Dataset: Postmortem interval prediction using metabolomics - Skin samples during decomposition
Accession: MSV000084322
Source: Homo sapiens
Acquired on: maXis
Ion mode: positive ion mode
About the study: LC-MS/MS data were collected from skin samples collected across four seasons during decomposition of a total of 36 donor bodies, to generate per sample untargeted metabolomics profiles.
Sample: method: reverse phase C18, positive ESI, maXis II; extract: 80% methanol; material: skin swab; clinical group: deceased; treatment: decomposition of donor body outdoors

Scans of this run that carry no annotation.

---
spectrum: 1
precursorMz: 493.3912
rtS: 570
ions:
  163.123: 169
  223.165: 312
  223.285: 221
  251.090: 454
  267.101: 312
  337.111: 389
  381.223: 480
  381.262: 441
  422.296: 247
  460.919: 221
  465.796: 389
  467.781: 869
  487.809: 273
  489.828: 999

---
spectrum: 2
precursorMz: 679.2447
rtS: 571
ions:
  137.138: 67
  267.155: 74
  283.265: 259
  284.267: 322
  304.236: 66
  337.022: 57
  337.101: 556
  338.109: 91
  343.229: 75
  361.230: 57
  365.023: 68
  365.132: 999
  366.124: 118
  366.151: 209
  367.129: 59
  378.247: 60
  399.312: 61
  675.619: 61
  676.519: 144
  676.609: 231
  677.534: 565
  677.608: 90

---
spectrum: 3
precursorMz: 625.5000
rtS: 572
ions:
  93.064: 25
  95.080: 41
  187.079: 34
  229.214: 49
  269.912: 29
  282.095: 28
  296.212: 33
  297.157: 27
  324.274: 28
  325.201: 30
  369.242: 26
  411.363: 56
  412.430: 32
  609.493: 28
  612.555: 30
  618.377: 35
  622.006: 47
  623.431: 80
  623.470: 61
  623.534: 105
  623.875: 34
  625.506: 999

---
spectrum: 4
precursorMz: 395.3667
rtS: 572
ions:
  83.085: 108
  95.088: 97
  105.070: 118
  123.119: 101
  125.130: 120
  179.191: 90
  187.148: 110
  189.168: 93
  237.127: 112
  241.128: 92
  241.177: 120
  241.209: 106
  275.301: 92
  276.285: 108
  287.269: 110
  323.214: 97
  327.276: 82
  377.239: 108
  378.250: 129
  378.311: 153
  393.289: 92
  395.365: 999

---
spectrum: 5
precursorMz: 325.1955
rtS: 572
ions:
  173.077: 980
  233.897: 803
  269.234: 647
  289.180: 842
  308.250: 999
  323.138: 901

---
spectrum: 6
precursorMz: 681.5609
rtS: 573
ions:
  123.121: 38
  180.097: 39
  204.189: 37
  227.210: 41
  251.162: 47
  283.260: 36
  309.284: 82
  337.057: 54
  337.104: 163
  338.069: 44
  338.110: 63
  363.214: 36
  365.137: 501
  366.141: 211
  367.125: 54
  368.306: 36
  395.384: 42
  401.234: 50
  407.351: 38
  678.545: 109
  679.543: 240
  681.565: 999

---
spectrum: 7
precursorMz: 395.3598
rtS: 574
ions:
  83.078: 159
  109.100: 85
  157.074: 74
  159.058: 154
  159.118: 152
  163.143: 64
  175.147: 116
  177.167: 85
  183.105: 78
  185.127: 85
  195.123: 95
  255.220: 76
  273.238: 63
  287.284: 74
  297.263: 83
  311.277: 78
  315.089: 131
  337.106: 159
  338.104: 70
  377.305: 127
  378.317: 93
  395.362: 999

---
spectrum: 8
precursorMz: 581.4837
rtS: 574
ions:
  85.061: 210
  97.068: 219
  111.077: 158
  163.106: 298
  168.148: 225
  183.092: 181
  189.168: 234
  219.175: 216
  244.968: 210
  245.236: 283
  248.179: 167
  263.179: 175
  263.236: 175
  264.244: 228
  281.251: 637
  299.256: 649
  300.267: 178
  395.356: 178
  411.367: 999
  414.389: 202
  563.521: 409
  579.463: 175

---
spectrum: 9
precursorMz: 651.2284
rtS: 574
ions:
  99.034: 78
  149.068: 54
  167.108: 44
  199.142: 42
  227.196: 70
  228.211: 142
  244.176: 48
  249.135: 38
  253.207: 46
  255.174: 38
  257.146: 69
  335.202: 38
  337.044: 61
  337.101: 999
  338.046: 51
  338.111: 340
  339.085: 38
  353.332: 44
  382.361: 39
  648.610: 66
  649.435: 54
  649.540: 72

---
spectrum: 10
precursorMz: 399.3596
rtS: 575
ions:
  95.081: 35
  97.050: 39
  109.070: 41
  109.107: 39
  125.097: 35
  137.129: 39
  149.137: 33
  163.128: 42
  165.124: 32
  191.152: 45
  203.175: 32
  213.164: 45
  238.177: 44
  243.200: 34
  267.211: 37
  284.248: 38
  287.270: 45
  329.333: 40
  381.352: 43
  397.342: 85
  397.391: 48
  399.361: 999

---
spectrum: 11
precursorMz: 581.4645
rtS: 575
ions:
  90.057: 41
  123.113: 47
  145.099: 51
  161.134: 46
  227.201: 52
  239.166: 38
  261.214: 44
  262.206: 41
  262.254: 67
  263.258: 59
  281.251: 44
  299.250: 43
  395.363: 58
  411.361: 351
  414.376: 41
  455.412: 42
  564.494: 54
  564.539: 51
  578.522: 39
  579.387: 77
  579.462: 76
  581.466: 999

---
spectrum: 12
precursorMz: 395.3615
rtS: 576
ions:
  81.071: 327
  82.933: 178
  99.104: 207
  125.073: 225
  135.113: 222
  146.110: 193
  147.079: 276
  151.151: 185
  157.084: 167
  157.100: 178
  177.160: 167
  187.134: 214
  193.185: 174
  195.110: 265
  200.152: 345
  201.137: 196
  235.248: 233
  252.152: 272
  255.156: 214
  337.097: 291
  338.099: 189
  395.365: 999

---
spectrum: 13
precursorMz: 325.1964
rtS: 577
ions:
  93.055: 203
  123.085: 182
  155.016: 154
  261.898: 136
  266.180: 140
  284.289: 168
  325.192: 999

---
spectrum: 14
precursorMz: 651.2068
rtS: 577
ions:
  161.126: 60
  163.054: 58
  183.107: 57
  211.207: 46
  219.168: 60
  227.184: 80
  227.203: 78
  228.204: 73
  255.102: 48
  287.184: 65
  299.196: 44
  337.036: 48
  337.101: 999
  338.059: 48
  338.108: 129
  339.115: 108
  340.418: 47
  359.185: 50
  369.242: 67
  440.376: 48
  648.733: 44
  649.554: 71

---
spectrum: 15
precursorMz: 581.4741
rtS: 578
ions:
  211.131: 36
  223.078: 47
  227.193: 52
  235.176: 47
  239.966: 33
  247.225: 35
  260.246: 35
  262.186: 36
  262.253: 199
  262.939: 38
  263.256: 57
  268.103: 33
  279.196: 33
  280.268: 42
  395.287: 43
  396.378: 44
  411.369: 53
  561.476: 37
  562.504: 113
  563.516: 86
  579.389: 41
  581.469: 999

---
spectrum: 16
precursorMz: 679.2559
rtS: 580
ions:
  121.107: 92
  131.085: 77
  209.133: 76
  267.126: 86
  283.260: 574
  284.267: 145
  336.983: 83
  337.098: 598
  345.080: 86
  361.208: 84
  365.023: 107
  365.088: 279
  365.138: 999
  366.142: 257
  395.249: 98
  425.336: 80
  664.410: 83
  676.624: 163
  677.467: 100
  677.527: 193
  677.574: 162
  677.624: 119

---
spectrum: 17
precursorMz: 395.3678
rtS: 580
ions:
  95.089: 147
  123.117: 309
  137.137: 96
  147.114: 109
  173.136: 109
  187.132: 149
  189.167: 169
  195.124: 93
  197.126: 100
  198.137: 125
  201.158: 113
  213.147: 156
  217.196: 105
  227.177: 111
  247.180: 100
  255.215: 109
  306.216: 107
  337.114: 245
  353.167: 136
  355.281: 98
  393.143: 116
  395.368: 999

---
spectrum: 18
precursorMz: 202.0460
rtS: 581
ions:
  201.027: 178
  201.973: 113
  202.049: 999
  202.106: 155

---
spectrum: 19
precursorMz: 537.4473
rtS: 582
ions:
  92.047: 112
  107.087: 89
  203.181: 100
  225.113: 60
  225.160: 114
  229.133: 43
  249.120: 31
  263.250: 40
  265.181: 86
  267.043: 51
  282.204: 41
  282.256: 141
  318.796: 81
  339.771: 29
  372.119: 60
  408.768: 38
  471.658: 69
  521.320: 72
  535.443: 61
  535.476: 85
  535.528: 72
  537.448: 999

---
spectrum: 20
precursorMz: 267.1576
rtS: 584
ions:
  127.079: 648
  174.099: 736
  191.100: 718
  206.998: 999

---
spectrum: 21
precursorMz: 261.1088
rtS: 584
ions:
  244.156: 66
  261.106: 999

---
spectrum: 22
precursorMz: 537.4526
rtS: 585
ions:
  181.193: 500
  183.105: 819
  264.273: 999
  320.300: 649
  489.308: 240
  489.818: 360
  491.591: 130
  518.464: 190
  520.398: 250
  535.366: 599
  535.443: 799
  535.492: 489

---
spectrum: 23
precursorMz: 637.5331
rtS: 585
ions:
  149.091: 44
  191.141: 38
  195.083: 56
  195.133: 41
  203.186: 43
  212.081: 58
  244.153: 51
  255.218: 58
  283.259: 62
  285.275: 45
  302.210: 67
  307.269: 58
  325.203: 71
  337.100: 59
  443.456: 43
  569.346: 47
  617.570: 44
  619.582: 67
  635.104: 66
  635.496: 103
  635.554: 97
  637.537: 999

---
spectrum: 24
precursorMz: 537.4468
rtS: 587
ions:
  95.087: 31
  190.123: 37
  202.140: 39
  231.205: 23
  282.266: 73
  295.826: 28
  312.346: 21
  338.280: 42
  488.785: 21
  507.786: 29
  513.962: 16
  516.524: 21
  518.262: 19
  520.490: 18
  522.375: 22
  537.443: 999

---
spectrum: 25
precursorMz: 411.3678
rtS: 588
ions:
  93.055: 107
  95.087: 73
  97.065: 149
  97.103: 83
  109.068: 56
  123.085: 56
  161.110: 100
  163.065: 59
  163.148: 65
  171.115: 62
  173.062: 85
  175.095: 85
  205.166: 62
  240.768: 18
  241.192: 89
  251.184: 54
  269.115: 94
  353.322: 65
  395.263: 72
  411.367: 999

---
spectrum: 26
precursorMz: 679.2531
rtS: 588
ions:
  123.034: 34
  161.124: 39
  240.119: 48
  247.180: 36
  261.105: 32
  283.263: 180
  297.246: 33
  337.051: 72
  337.108: 523
  338.072: 99
  338.111: 88
  365.040: 66
  365.137: 999
  366.134: 256
  383.221: 38
  412.366: 35
  608.396: 53
  662.571: 38
  675.520: 43
  676.508: 54
  676.579: 65
  677.516: 42

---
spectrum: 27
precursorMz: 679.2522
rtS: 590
ions:
  87.042: 38
  178.117: 46
  275.198: 32
  283.257: 200
  284.278: 64
  323.288: 32
  337.045: 38
  337.102: 413
  338.103: 214
  365.046: 68
  365.134: 999
  366.134: 264
  367.138: 35
  397.279: 34
  399.228: 34
  411.346: 41
  633.291: 41
  645.535: 35
  662.425: 31
  676.544: 34
  676.610: 60
  677.567: 68

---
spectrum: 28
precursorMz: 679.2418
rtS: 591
ions:
  87.043: 40
  231.068: 43
  243.098: 39
  259.205: 36
  283.256: 103
  284.279: 52
  320.262: 40
  333.170: 37
  337.020: 87
  337.104: 792
  338.106: 194
  345.234: 37
  362.250: 40
  365.034: 82
  365.134: 999
  366.084: 51
  366.135: 197
  397.294: 42
  606.695: 37
  676.612: 64
  677.425: 37
  677.623: 43

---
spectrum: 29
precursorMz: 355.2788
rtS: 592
ions:
  233.085: 118
  289.146: 167
  292.253: 134
  311.186: 164
  337.226: 74
  355.281: 999

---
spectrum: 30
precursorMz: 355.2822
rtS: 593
ions:
  230.136: 62
  310.319: 56
  355.285: 999

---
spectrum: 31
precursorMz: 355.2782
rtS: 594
ions:
  190.910: 999

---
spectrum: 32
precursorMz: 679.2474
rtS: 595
ions:
  226.918: 24
  243.102: 15
  261.215: 18
  275.042: 16
  283.265: 19
  335.196: 17
  337.103: 371
  338.105: 100
  339.101: 22
  342.737: 15
  364.898: 22
  365.041: 36
  365.136: 999
  366.137: 285
  367.110: 16
  367.148: 77
  395.274: 30
  413.375: 15
  425.333: 15
  485.463: 16
  565.463: 15
  676.498: 15

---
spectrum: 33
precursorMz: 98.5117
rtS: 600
ions:
  89.478: 44
  89.506: 114
  90.952: 160
  98.512: 999
